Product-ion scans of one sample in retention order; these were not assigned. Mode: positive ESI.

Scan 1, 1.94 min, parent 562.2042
"peak_mz","Relative intensity (%)"
"132.0693","4"
"140.0452","6"
"144.0818","3"
"145.0861","4"
"146.0605","4"
"180.0644","5"
"182.0802","7"
"188.0721","100"
"189.0774","17"
"205.0343","5"
"205.0965","67"
"206.1029","8"
"249.9189","5"
"360.0111","3"
"380.0919","5"
"391.0510","4"
"398.0651","5"
"425.1425","3"
"456.5034","3"
"529.1017","3"
"536.5181","3"

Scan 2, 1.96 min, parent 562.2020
"peak_mz","Relative intensity (%)"
"115.0368","4"
"132.0834","9"
"146.0605","27"
"159.0940","5"
"181.0722","4"
"182.0819","4"
"188.0711","88"
"189.0749","8"
"205.0608","4"
"205.0978","100"
"206.0988","8"
"217.0827","5"
"267.0637","4"
"308.9777","5"
"349.9211","4"
"368.0287","5"
"370.4538","6"
"380.1017","5"
"396.9896","5"
"428.0484","4"
"452.0209","4"
"470.8947","4"

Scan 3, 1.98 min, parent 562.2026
"peak_mz","Relative intensity (%)"
"117.0576","4"
"118.0663","4"
"146.0603","21"
"159.0912","10"
"182.0835","4"
"188.0707","100"
"189.0746","13"
"205.0978","75"
"206.1074","7"

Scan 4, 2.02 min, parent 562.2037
"peak_mz","Relative intensity (%)"
"118.0635","4"
"144.0800","4"
"146.0605","19"
"159.0932","4"
"170.0598","4"
"188.0706","100"
"189.0745","19"
"205.0979","91"
"206.1015","12"

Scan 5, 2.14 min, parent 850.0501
"peak_mz","Relative intensity (%)"
"173.0478","8"
"175.0432","11"
"200.0000","7"
"204.0323","7"
"229.0503","8"
"245.9376","14"
"256.9774","7"
"298.0042","7"
"409.9489","9"
"425.0192","9"
"427.0140","8"
"471.9306","7"
"543.9587","8"
"546.0391","8"
"563.9778","11"
"644.0227","8"
"654.1280","7"
"695.7299","10"
"800.9387","8"
"808.0005","100"
"809.0187","18"
"815.9300","9"

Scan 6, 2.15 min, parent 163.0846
"peak_mz","Relative intensity (%)"
"84.9402","7"
"104.0555","6"
"104.9316","6"
"117.0531","7"
"131.0538","9"
"132.0435","13"
"136.0723","27"
"139.0586","15"
"148.0387","13"
"163.0848","100"

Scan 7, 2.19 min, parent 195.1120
"peak_mz","Relative intensity (%)"
"95.0140","5"
"111.0786","6"
"113.9632","4"
"113.9836","2"
"121.0307","4"
"123.0789","5"
"133.9266","5"
"133.9669","5"
"134.9607","4"
"135.0466","15"
"146.9997","7"
"153.0585","5"
"154.0970","6"
"159.0643","5"
"166.0455","7"
"170.9452","5"
"172.9829","4"
"173.9951","4"
"177.1029","4"
"179.0218","4"
"179.0802","4"
"195.1136","100"

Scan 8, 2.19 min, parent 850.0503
"peak_mz","Relative intensity (%)"
"167.9349","11"
"200.9610","10"
"208.9663","10"
"238.9604","10"
"245.9431","11"
"247.9335","11"
"264.0228","9"
"280.0125","9"
"297.9353","13"
"309.9862","9"
"412.9258","10"
"451.9679","17"
"468.0725","10"
"469.0225","10"
"535.8381","11"
"646.9771","11"
"670.0300","10"
"677.0922","9"
"700.5547","12"
"808.0015","100"
"809.0051","45"
"850.0558","29"

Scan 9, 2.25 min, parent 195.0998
"peak_mz","Relative intensity (%)"
"84.9612","25"
"85.9478","23"
"109.0637","24"
"113.9840","17"
"117.0549","33"
"119.0714","15"
"121.0252","19"
"131.9514","37"
"134.9590","25"
"136.0688","21"
"137.0966","20"
"139.0088","36"
"139.1232","17"
"152.9906","22"
"154.0694","24"
"154.0866","17"
"171.9566","23"
"176.0661","39"
"177.0386","27"
"177.1265","25"
"186.9598","24"
"195.0987","100"

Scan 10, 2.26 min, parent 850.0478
"peak_mz","Relative intensity (%)"
"175.9895","13"
"227.1030","9"
"230.9250","7"
"291.0739","12"
"301.0137","9"
"317.9416","8"
"339.1041","10"
"440.0014","7"
"462.9168","7"
"463.0165","8"
"485.6724","10"
"543.9579","9"
"559.0607","8"
"564.9687","7"
"574.3545","8"
"614.0796","8"
"619.5045","7"
"654.5615","7"
"807.9339","7"
"808.0001","100"
"808.9962","13"
"850.0596","7"

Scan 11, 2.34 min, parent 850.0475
"peak_mz","Relative intensity (%)"
"132.9974","7"
"138.0526","7"
"202.0397","11"
"203.0328","7"
"258.9839","9"
"268.1240","7"
"377.3992","11"
"455.6880","8"
"495.0281","13"
"510.1110","9"
"527.7671","8"
"571.5427","8"
"612.9135","12"
"632.0755","8"
"649.5612","8"
"653.3895","8"
"675.9779","9"
"700.5904","7"
"807.9982","100"
"808.9925","21"
"813.0970","11"
"850.0440","17"

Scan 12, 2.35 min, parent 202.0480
"peak_mz","Relative intensity (%)"
"81.0371","7"
"100.9907","9"
"114.0962","5"
"127.0083","6"
"128.9518","8"
"129.9924","5"
"130.9656","6"
"136.9565","7"
"137.9624","6"
"141.1033","5"
"141.9604","10"
"145.9891","5"
"156.0924","6"
"159.9682","8"
"165.1224","6"
"170.0511","7"
"179.0031","7"
"183.1026","6"
"185.0729","9"
"188.0649","6"
"191.0707","7"
"202.0491","100"

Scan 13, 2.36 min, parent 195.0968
"peak_mz","Relative intensity (%)"
"109.0547","15"
"113.9860","24"
"118.9383","12"
"123.0403","15"
"132.0018","18"
"144.0459","11"
"159.0037","5"
"169.1337","14"
"178.0391","7"
"186.0408","12"
"191.0370","15"
"195.0943","100"

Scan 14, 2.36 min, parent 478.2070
"peak_mz","Relative intensity (%)"
"130.0479","4"
"142.0175","4"
"153.0665","9"
"170.0688","4"
"181.0636","15"
"192.0327","4"
"213.0918","100"
"214.0978","11"
"215.0918","5"
"228.0539","4"
"236.0241","6"
"253.1078","4"
"287.1024","6"
"291.0604","5"
"297.1466","6"
"303.2276","4"
"328.9583","5"
"330.1178","5"
"333.8460","4"
"342.0616","4"
"416.0889","7"
"417.1032","4"

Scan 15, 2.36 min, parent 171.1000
"peak_mz","Relative intensity (%)"
"84.9602","50"
"89.9391","13"
"90.9030","17"
"100.9918","15"
"105.0334","46"
"111.0836","14"
"113.0680","11"
"115.0745","12"
"124.0835","11"
"131.9958","14"
"134.0574","16"
"135.1169","12"
"139.0295","19"
"149.9448","14"
"150.0052","43"
"153.0866","14"
"155.0110","12"
"157.0383","23"
"159.0377","16"
"159.0494","18"
"168.0201","16"
"171.0989","100"

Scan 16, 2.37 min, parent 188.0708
"peak_mz","Relative intensity (%)"
"100.9294","13"
"105.0340","28"
"116.0510","16"
"118.0667","55"
"125.0952","13"
"125.9878","30"
"142.0383","27"
"143.0046","13"
"143.0732","26"
"144.0419","64"
"144.0746","34"
"145.0854","14"
"145.9286","13"
"146.0123","14"
"146.0609","100"
"147.8896","22"
"150.0110","18"
"151.0767","16"
"160.0656","17"
"162.0525","24"
"169.0571","15"
"188.0736","98"

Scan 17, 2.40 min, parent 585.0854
"peak_mz","Relative intensity (%)"
"174.0188","35"
"175.0227","18"
"180.0651","19"
"192.0313","51"
"197.0057","14"
"199.0254","16"
"202.0420","25"
"210.0440","26"
"218.0149","38"
"223.0687","14"
"224.0305","27"
"225.0342","27"
"236.0218","50"
"254.0364","90"
"271.9626","15"
"272.0394","13"
"397.0683","33"
"406.0409","16"
"415.0853","100"
"416.0922","29"
"424.0431","33"
"442.0383","31"

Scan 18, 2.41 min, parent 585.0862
"peak_mz","Relative intensity (%)"
"129.1042","16"
"174.0229","39"
"180.0661","24"
"192.0332","40"
"202.0128","12"
"202.0476","40"
"210.0477","29"
"218.0108","22"
"224.0275","31"
"236.0227","62"
"249.9408","13"
"254.0307","49"
"272.0439","22"
"295.0918","12"
"380.0567","13"
"397.0405","12"
"397.0702","27"
"398.0839","12"
"415.0821","100"
"426.0269","13"
"442.0527","22"
"572.7742","17"

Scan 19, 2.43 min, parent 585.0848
"peak_mz","Relative intensity (%)"
"180.0738","22"
"192.0362","58"
"199.0856","17"
"202.0453","100"
"210.0473","29"
"218.0143","56"
"224.0294","30"
"236.0212","72"
"254.0320","73"
"272.0323","24"
"301.0862","12"
"357.8709","14"
"383.0891","14"
"398.0714","16"
"403.0894","30"
"415.0862","94"
"416.0829","25"
"424.0373","19"
"425.0564","17"
"435.0195","28"
"442.0489","68"
"443.0525","15"

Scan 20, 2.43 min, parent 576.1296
"peak_mz","Relative intensity (%)"
"132.0430","10"
"163.0118","10"
"174.0245","34"
"175.0228","12"
"192.0313","65"
"198.0456","12"
"208.0230","10"
"210.0466","30"
"218.0139","52"
"228.0618","18"
"236.0273","31"
"254.0343","26"
"254.3146","12"
"257.0251","12"
"272.0449","18"
"327.1021","12"
"353.0758","14"
"397.0715","39"
"415.0830","100"
"416.0886","48"
"453.0296","13"
"482.7948","10"

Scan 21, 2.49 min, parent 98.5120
"peak_mz","Relative intensity (%)"
"77.9979","31"
"82.9960","50"
"86.0063","36"
"87.0044","45"
"96.0097","100"

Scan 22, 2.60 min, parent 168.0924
"peak_mz","Relative intensity (%)"
"81.0319","15"
"84.9481","12"
"84.9604","39"
"86.9583","19"
"99.9856","13"
"108.0484","9"
"109.0635","23"
"118.0940","16"
"119.0187","17"
"124.0783","13"
"125.0944","9"
"132.1076","13"
"135.0306","10"
"143.9977","21"
"144.9665","12"
"148.0773","9"
"149.0105","16"
"149.0608","9"
"150.1216","44"
"153.0866","17"
"162.0064","10"
"168.0936","100"

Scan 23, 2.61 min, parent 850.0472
"peak_mz","Relative intensity (%)"
"144.9574","7"
"171.1066","7"
"195.0834","12"
"201.0269","7"
"201.9943","8"
"228.0368","8"
"232.9860","27"
"233.9083","8"
"299.9273","12"
"410.8823","10"
"411.9910","7"
"438.0267","17"
"442.9960","11"
"471.9408","7"
"488.9447","8"
"494.9428","12"
"665.5813","9"
"675.9847","12"
"787.0592","8"
"788.7047","7"
"808.0034","100"
"809.0051","18"

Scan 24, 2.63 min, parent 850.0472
"peak_mz","Relative intensity (%)"
"153.0319","7"
"227.9281","9"
"232.9877","55"
"245.9363","6"
"247.9323","16"
"248.9124","12"
"259.9419","6"
"265.1624","7"
"267.9615","6"
"291.9081","6"
"299.9253","7"
"432.9326","9"
"442.9830","7"
"454.9817","8"
"561.5143","6"
"564.6441","9"
"655.9785","6"
"722.5131","7"
"798.9713","6"
"808.0033","100"
"809.0109","8"
"850.0470","12"

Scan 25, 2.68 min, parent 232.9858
"peak_mz","Relative intensity (%)"
"76.0400","11"
"81.0329","11"
"84.9621","9"
"100.0840","12"
"126.0876","16"
"132.9774","14"
"139.0778","8"
"143.9972","21"
"145.0161","12"
"145.0663","12"
"149.0448","7"
"162.0166","17"
"162.9707","7"
"163.0254","10"
"172.0988","22"
"175.0829","9"
"188.0441","5"
"192.0268","13"
"193.0427","11"
"194.8473","9"
"210.9321","10"
"232.9831","100"

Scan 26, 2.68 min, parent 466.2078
"peak_mz","Relative intensity (%)"
"90.0917","12"
"97.0920","10"
"141.0672","8"
"143.1196","10"
"155.1029","9"
"165.0690","18"
"171.0183","9"
"181.0172","9"
"181.0646","9"
"183.0794","84"
"199.0724","14"
"213.0899","100"
"214.1018","13"
"227.0376","9"
"282.9663","9"
"289.1117","10"
"359.1118","11"
"371.1244","11"
"372.2146","13"
"427.0368","13"
"441.0908","11"
"466.2089","32"

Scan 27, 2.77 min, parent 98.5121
"peak_mz","Relative intensity (%)"
"76.0167","23"
"77.9979","29"
"90.1185","10"
"94.0284","36"
"96.0110","100"
"96.1324","11"
"97.0093","29"

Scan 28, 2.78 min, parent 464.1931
"peak_mz","Relative intensity (%)"
"86.0613","8"
"106.0870","9"
"152.0587","10"
"153.0688","11"
"154.0586","8"
"169.0645","9"
"171.0719","9"
"181.0668","19"
"199.0762","77"
"199.1071","11"
"200.0741","21"
"212.9701","9"
"213.0892","100"
"214.0967","16"
"248.0998","9"
"263.9688","9"
"311.9191","12"
"318.9580","11"
"339.8322","10"
"347.9860","12"
"397.0092","10"
"438.7006","10"

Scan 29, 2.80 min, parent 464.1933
"peak_mz","Relative intensity (%)"
"90.0922","13"
"145.0675","6"
"148.0852","6"
"152.0603","12"
"153.0699","10"
"154.0796","10"
"155.0836","10"
"181.0633","18"
"199.0740","76"
"200.0801","17"
"201.1067","8"
"213.0927","100"
"225.0283","7"
"250.9301","6"
"279.1230","7"
"296.0500","7"
"302.0837","8"
"375.1086","8"
"407.6672","7"
"416.2292","6"
"428.3951","9"
"430.2511","8"

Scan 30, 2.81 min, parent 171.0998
"peak_mz","Relative intensity (%)"
"84.9623","16"
"90.9043","5"
"97.9905","8"
"102.9674","6"
"111.0818","7"
"126.0866","7"
"127.0812","10"
"133.9681","9"
"139.0347","10"
"145.0265","8"
"145.9568","9"
"149.9817","12"
"153.0921","6"
"154.0750","8"
"171.1013","100"

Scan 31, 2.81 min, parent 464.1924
"peak_mz","Relative intensity (%)"
"90.0863","17"
"152.0645","8"
"153.0705","21"
"159.0962","6"
"162.9479","8"
"181.0645","21"
"184.0546","7"
"199.0759","92"
"200.0818","15"
"208.0422","8"
"212.9915","10"
"213.0912","100"
"214.0318","6"
"214.0902","16"
"267.1167","7"
"301.0662","7"
"320.9754","7"
"355.2024","8"
"367.1161","9"
"374.9038","7"
"375.1029","26"
"376.0984","9"

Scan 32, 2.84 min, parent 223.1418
"peak_mz","Relative intensity (%)"
"85.0265","4"
"93.0495","3"
"93.8982","4"
"97.9703","3"
"102.0514","6"
"125.0331","4"
"141.9562","6"
"146.9735","2"
"156.9759","4"
"159.9682","12"
"163.0609","8"
"163.1226","6"
"165.0562","6"
"177.0522","4"
"179.0993","3"
"193.0352","3"
"198.9509","3"
"200.1028","7"
"200.9989","3"
"206.9777","10"
"211.1056","6"
"223.1420","100"

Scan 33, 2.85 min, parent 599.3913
"peak_mz","Relative intensity (%)"
"86.0602","11"
"98.9527","13"
"123.1197","11"
"128.9820","12"
"184.1698","11"
"194.1264","10"
"216.1208","25"
"217.1307","14"
"224.1132","14"
"229.1134","10"
"271.0388","11"
"285.1744","13"
"298.2009","12"
"323.1341","25"
"324.0561","12"
"348.0109","11"
"378.9258","13"
"405.1015","15"
"417.0023","12"
"424.0355","14"
"574.0026","12"
"599.3856","100"

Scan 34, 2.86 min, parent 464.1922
"peak_mz","Relative intensity (%)"
"90.0905","12"
"106.0825","3"
"152.0621","4"
"153.0693","4"
"154.0766","4"
"181.0647","15"
"199.0763","100"
"200.0796","12"
"213.0917","72"
"214.0972","15"
"215.0832","3"
"358.7187","4"
"375.1046","25"
"376.1074","9"
"464.1972","5"

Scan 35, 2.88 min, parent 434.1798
"peak_mz","Relative intensity (%)"
"116.0706","4"
"154.0703","4"
"165.0722","5"
"171.9220","3"
"183.0814","100"
"184.0855","15"
"193.0740","5"
"222.0735","4"
"225.0999","4"
"229.0503","3"
"244.9881","3"
"272.1655","3"
"285.1693","3"
"309.0718","3"
"316.9214","4"
"319.1778","4"
"324.0565","4"
"328.9799","3"
"359.1158","16"
"384.6825","4"
"394.9234","3"
"415.2573","4"

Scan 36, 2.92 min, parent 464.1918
"peak_mz","Relative intensity (%)"
"90.0904","4"
"153.0705","6"
"181.0645","7"
"199.0757","20"
"200.0795","5"
"213.0915","100"
"214.0944","18"
"375.1104","5"

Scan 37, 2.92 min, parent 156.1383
"peak_mz","Relative intensity (%)"
"88.0763","6"
"92.0492","4"
"97.0624","8"
"98.9890","9"
"106.9919","11"
"109.0649","4"
"111.1108","9"
"113.9624","13"
"131.9732","7"
"132.9771","4"
"136.9279","5"
"138.0249","5"
"139.0756","8"
"142.9934","7"
"153.0510","9"
"154.0218","6"
"156.1402","100"

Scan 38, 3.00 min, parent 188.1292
"peak_mz","Relative intensity (%)"
"88.9507","6"
"92.9116","5"
"95.0495","6"
"97.1019","10"
"107.0863","27"
"111.0788","5"
"113.9628","6"
"125.0917","6"
"125.9905","7"
"126.9598","6"
"128.0442","6"
"133.9912","6"
"153.0938","13"
"163.9396","9"
"168.1762","7"
"169.0799","7"
"170.1171","100"
"171.0080","6"
"171.0891","8"
"171.1223","11"
"178.9228","6"
"181.9535","8"

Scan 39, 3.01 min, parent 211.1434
"peak_mz","Relative intensity (%)"
"84.9526","3"
"86.0950","3"
"110.9748","2"
"113.0614","6"
"114.0645","3"
"125.0609","5"
"126.0873","2"
"139.0063","2"
"147.9439","3"
"148.0893","4"
"153.0682","6"
"164.0020","2"
"166.1255","5"
"168.9482","3"
"170.9436","6"
"183.0111","3"
"183.1463","7"
"185.0230","3"
"193.0888","3"
"195.1049","4"
"209.1292","3"
"211.1446","100"

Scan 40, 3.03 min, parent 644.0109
"peak_mz","Relative intensity (%)"
"86.0983","16"
"120.0792","16"
"155.0061","18"
"159.0345","21"
"184.0674","17"
"213.9973","25"
"230.9408","17"
"245.0567","15"
"268.8973","17"
"285.1223","19"
"304.0576","19"
"306.9267","23"
"352.1835","17"
"424.9029","18"
"442.0973","16"
"457.8004","15"
"463.4674","23"
"466.0922","18"
"476.9778","15"
"522.8505","19"
"552.2272","20"
"644.0114","100"

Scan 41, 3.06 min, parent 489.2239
"peak_mz","Relative intensity (%)"
"108.0527","11"
"110.0707","100"
"111.0757","13"
"120.0798","11"
"211.9913","12"
"212.1208","38"
"269.1925","13"
"285.1441","16"
"286.1350","31"
"309.1625","14"
"336.1368","13"
"337.9588","20"
"338.9967","11"
"345.1483","12"
"353.1581","14"
"365.1955","14"
"385.8839","16"
"416.1148","14"
"417.0822","13"
"470.2787","12"
"486.7328","12"
"489.2294","78"

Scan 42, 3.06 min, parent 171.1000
"peak_mz","Relative intensity (%)"
"81.9617","13"
"84.9594","14"
"97.0082","6"
"131.9532","10"
"139.0047","8"
"147.9471","13"
"148.0195","17"
"150.0420","13"
"152.9342","7"
"153.9558","8"
"154.9653","15"
"168.2193","6"
"168.7983","5"
"168.9208","6"
"169.0030","4"
"171.1004","100"

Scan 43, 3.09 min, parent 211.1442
"peak_mz","Relative intensity (%)"
"84.9601","8"
"98.0596","10"
"102.9691","9"
"113.0320","10"
"119.0837","8"
"121.0654","10"
"125.0607","8"
"125.9840","9"
"136.0771","11"
"149.1175","13"
"155.9792","10"
"157.0078","9"
"164.1281","11"
"168.0695","11"
"170.0335","10"
"175.1114","11"
"184.1304","15"
"192.1014","10"
"194.0087","9"
"195.0593","8"
"195.1376","15"
"211.1409","100"

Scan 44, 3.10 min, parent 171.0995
"peak_mz","Relative intensity (%)"
"83.0512","8"
"84.9612","8"
"97.9927","10"
"100.0835","9"
"102.0116","21"
"106.0227","5"
"111.0814","11"
"116.9747","8"
"120.0227","8"
"128.9505","11"
"131.9779","12"
"134.9424","8"
"141.9704","9"
"142.1236","12"
"147.0695","12"
"147.9899","12"
"149.9432","12"
"153.0911","28"
"167.0047","12"
"171.1014","100"

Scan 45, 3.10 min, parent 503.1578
"peak_mz","Relative intensity (%)"
"147.1486","10"
"259.0891","14"
"260.1054","14"
"263.1226","11"
"274.1235","18"
"275.1305","100"
"276.1356","23"
"283.1783","13"
"287.0174","10"
"287.2919","10"
"295.0730","18"
"296.0819","16"
"298.1011","22"
"299.1036","16"
"310.0780","17"
"311.1054","13"
"327.1275","66"
"328.1264","28"
"329.1190","33"
"388.9524","12"
"397.9702","10"
"503.1525","55"

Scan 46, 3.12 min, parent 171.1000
"peak_mz","Relative intensity (%)"
"84.9587","20"
"86.0715","15"
"86.0959","11"
"91.0096","14"
"92.0119","11"
"109.0983","10"
"117.8891","13"
"124.1221","11"
"128.9895","10"
"132.0018","7"
"143.0760","7"
"146.9954","5"
"149.9439","7"
"153.0070","8"
"153.0979","11"
"153.1322","9"
"162.9504","7"
"165.0580","12"
"169.0389","15"
"171.0990","100"

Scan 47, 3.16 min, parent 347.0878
"peak_mz","Relative intensity (%)"
"123.1176","4"
"130.0668","4"
"166.0683","11"
"167.0485","7"
"174.0145","5"
"178.0650","5"
"182.9984","4"
"195.0716","6"
"221.9906","6"
"222.0559","100"
"223.0544","14"
"225.0684","6"
"235.9931","6"
"251.0620","100"
"252.0603","10"
"256.9537","5"
"275.1375","4"
"315.0663","15"
"327.0734","4"
"329.0763","7"
"345.1794","4"
"347.0867","56"

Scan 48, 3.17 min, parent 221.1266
"peak_mz","Relative intensity (%)"
"96.0919","7"
"115.0420","7"
"117.9364","10"
"129.0545","9"
"137.0863","11"
"142.0651","8"
"146.0590","8"
"150.0884","8"
"157.9740","8"
"162.9698","5"
"181.0411","5"
"191.0257","9"
"192.2280","7"
"192.9846","8"
"194.0967","8"
"194.1181","15"
"201.1135","7"
"204.0957","8"
"206.0897","8"
"209.0329","7"
"221.1245","100"

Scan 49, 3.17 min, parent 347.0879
"peak_mz","Relative intensity (%)"
"133.0136","3"
"166.0635","7"
"170.0588","6"
"194.0601","14"
"195.0691","13"
"211.0615","6"
"212.0703","8"
"222.0541","100"
"223.0559","3"
"225.0636","4"
"227.0584","8"
"251.0578","100"
"252.0606","14"
"297.0523","23"
"298.0474","3"
"305.0341","3"
"315.0620","12"
"329.0733","7"
"345.0281","3"
"347.0898","52"

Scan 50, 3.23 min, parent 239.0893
"peak_mz","Relative intensity (%)"
"102.9499","15"
"109.0667","29"
"115.0311","13"
"121.0301","13"
"127.1134","17"
"131.9539","25"
"156.0395","13"
"165.0441","17"
"178.1311","9"
"179.8785","11"
"183.0606","13"
"184.0518","13"
"193.0483","12"
"193.1246","11"
"197.0620","24"
"199.0722","17"
"199.9778","14"
"221.1187","14"
"235.1273","21"
"239.0886","100"

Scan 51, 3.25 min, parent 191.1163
"peak_mz","Relative intensity (%)"
"80.9934","9"
"84.9591","12"
"90.9041","13"
"109.0247","12"
"113.0672","11"
"133.0184","13"
"133.0669","13"
"134.0596","19"
"136.1233","8"
"138.9992","15"
"142.0443","13"
"144.0398","15"
"145.9663","8"
"154.0359","13"
"157.0138","9"
"158.9299","10"
"163.1230","9"
"166.0000","11"
"167.0312","11"
"170.1233","11"
"187.0989","11"
"191.1156","100"

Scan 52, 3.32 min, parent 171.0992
"peak_mz","Relative intensity (%)"
"82.9804","13"
"84.9572","26"
"87.9543","15"
"105.0041","16"
"107.0814","10"
"110.0680","18"
"111.0799","15"
"126.0924","15"
"131.9319","38"
"145.0213","15"
"149.9338","13"
"150.0185","13"
"151.9387","10"
"165.0026","16"
"165.1291","4"
"171.0999","100"

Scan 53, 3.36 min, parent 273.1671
"peak_mz","Relative intensity (%)"
"98.9874","6"
"140.9494","6"
"149.0967","6"
"150.9337","5"
"159.0863","5"
"172.0722","6"
"177.0917","5"
"179.0481","6"
"192.0679","5"
"192.9449","5"
"194.0914","8"
"202.0731","6"
"211.1509","5"
"217.0362","5"
"238.7751","5"
"239.1191","6"
"243.0332","5"
"247.0712","5"
"255.1990","5"
"256.1902","5"
"260.0060","5"
"273.1693","100"

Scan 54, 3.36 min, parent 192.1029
"peak_mz","Relative intensity (%)"
"82.0990","7"
"94.0679","6"
"100.9921","5"
"105.0692","8"
"105.9635","9"
"115.0073","8"
"132.8896","7"
"133.0970","6"
"134.0396","10"
"135.0874","7"
"138.0620","8"
"147.1149","7"
"148.0744","5"
"148.1115","7"
"159.0451","8"
"160.0508","8"
"167.0557","7"
"168.9474","5"
"172.0793","8"
"176.0643","6"
"183.0208","9"
"192.1018","100"

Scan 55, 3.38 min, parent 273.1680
"peak_mz","Relative intensity (%)"
"98.9753","7"
"129.0688","6"
"135.0818","6"
"151.0401","5"
"162.9344","6"
"171.0718","9"
"179.0704","5"
"180.0742","5"
"181.0530","7"
"182.9962","6"
"193.0819","10"
"196.1093","6"
"197.0417","7"
"213.0125","5"
"221.0844","9"
"239.0905","59"
"240.0950","11"
"249.0059","6"
"256.0776","7"
"257.1304","6"
"271.1544","13"
"273.1672","100"

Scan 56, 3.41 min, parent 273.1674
"peak_mz","Relative intensity (%)"
"80.9469","3"
"102.0561","3"
"109.0659","3"
"111.0428","3"
"119.0823","3"
"122.0658","4"
"125.0621","4"
"147.0806","6"
"178.0950","3"
"179.0685","14"
"180.9285","4"
"185.0156","4"
"186.0226","3"
"193.0870","11"
"209.0692","3"
"221.0783","5"
"239.0898","42"
"250.0086","3"
"254.1573","3"
"268.0385","5"
"271.1115","3"
"273.1682","100"

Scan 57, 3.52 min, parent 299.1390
"peak_mz","Relative intensity (%)"
"98.9863","12"
"100.1111","15"
"130.8886","12"
"131.9777","12"
"161.0147","15"
"170.0958","15"
"172.0776","15"
"172.9888","13"
"186.0278","24"
"192.8455","13"
"202.1375","15"
"203.0009","17"
"211.1227","18"
"221.0569","13"
"225.0516","13"
"225.1094","24"
"238.9830","13"
"252.2378","13"
"267.1557","13"
"272.1500","21"
"272.1723","13"
"299.1371","100"

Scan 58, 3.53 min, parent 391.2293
"peak_mz","Relative intensity (%)"
"86.0959","28"
"95.0841","6"
"115.0561","6"
"130.0620","5"
"159.0679","6"
"171.1307","6"
"226.0362","6"
"233.0896","6"
"238.1196","7"
"270.0155","5"
"271.9742","6"
"280.0155","6"
"291.1964","7"
"299.0937","5"
"318.2137","6"
"333.1596","7"
"337.1494","5"
"371.1776","5"
"388.9386","6"
"389.2069","6"
"389.2561","12"
"391.2320","100"

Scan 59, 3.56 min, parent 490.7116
"peak_mz","Relative intensity (%)"
"83.0611","12"
"110.0714","20"
"123.0439","20"
"130.0657","11"
"147.0775","7"
"159.0910","8"
"169.0289","9"
"187.0625","7"
"235.1156","7"
"235.1752","8"
"253.1120","8"
"270.0723","7"
"271.1534","9"
"290.1186","9"
"297.1145","16"
"315.1255","8"
"316.1485","8"
"329.0635","8"
"391.9803","9"
"481.6508","10"
"483.6518","8"
"490.7105","100"

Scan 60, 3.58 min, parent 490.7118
"peak_mz","Relative intensity (%)"
"83.0598","13"
"147.0823","18"
"184.0433","9"
"217.0963","9"
"224.0448","10"
"245.0173","9"
"256.1167","9"
"270.0875","10"
"281.0207","13"
"288.1012","8"
"296.1562","10"
"297.1147","12"
"331.1108","8"
"341.9876","14"
"345.6566","9"
"347.1555","9"
"369.9955","9"
"370.1110","9"
"434.1639","9"
"434.6711","11"
"476.1863","9"
"490.7086","100"

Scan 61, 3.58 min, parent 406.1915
"peak_mz","Relative intensity (%)"
"86.0970","34"
"128.1053","100"
"135.0807","17"
"142.0728","16"
"144.0663","15"
"147.1156","17"
"147.9922","25"
"203.0738","16"
"221.0394","24"
"241.1917","16"
"245.1529","19"
"245.1866","56"
"249.0606","15"
"264.9893","31"
"284.9334","16"
"287.1933","84"
"317.1776","17"
"334.0292","17"
"337.1728","16"
"346.1273","15"
"395.1786","17"
"403.2565","20"

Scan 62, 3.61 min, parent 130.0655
"peak_mz","Relative intensity (%)"
"78.9997","3"
"83.0873","3"
"101.0592","11"
"103.0586","3"
"111.0852","3"
"112.9526","2"
"130.0657","100"

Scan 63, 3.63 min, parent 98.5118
"peak_mz","Relative intensity (%)"
"78.0005","23"
"87.0048","100"
"96.0093","69"

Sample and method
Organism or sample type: Homo sapiens
Mass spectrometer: maXis 4G
Preparation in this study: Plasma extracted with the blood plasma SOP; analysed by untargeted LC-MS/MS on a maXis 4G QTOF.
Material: blood plasma
Clinical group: healthy
Study: Nobel twin study blood plasma
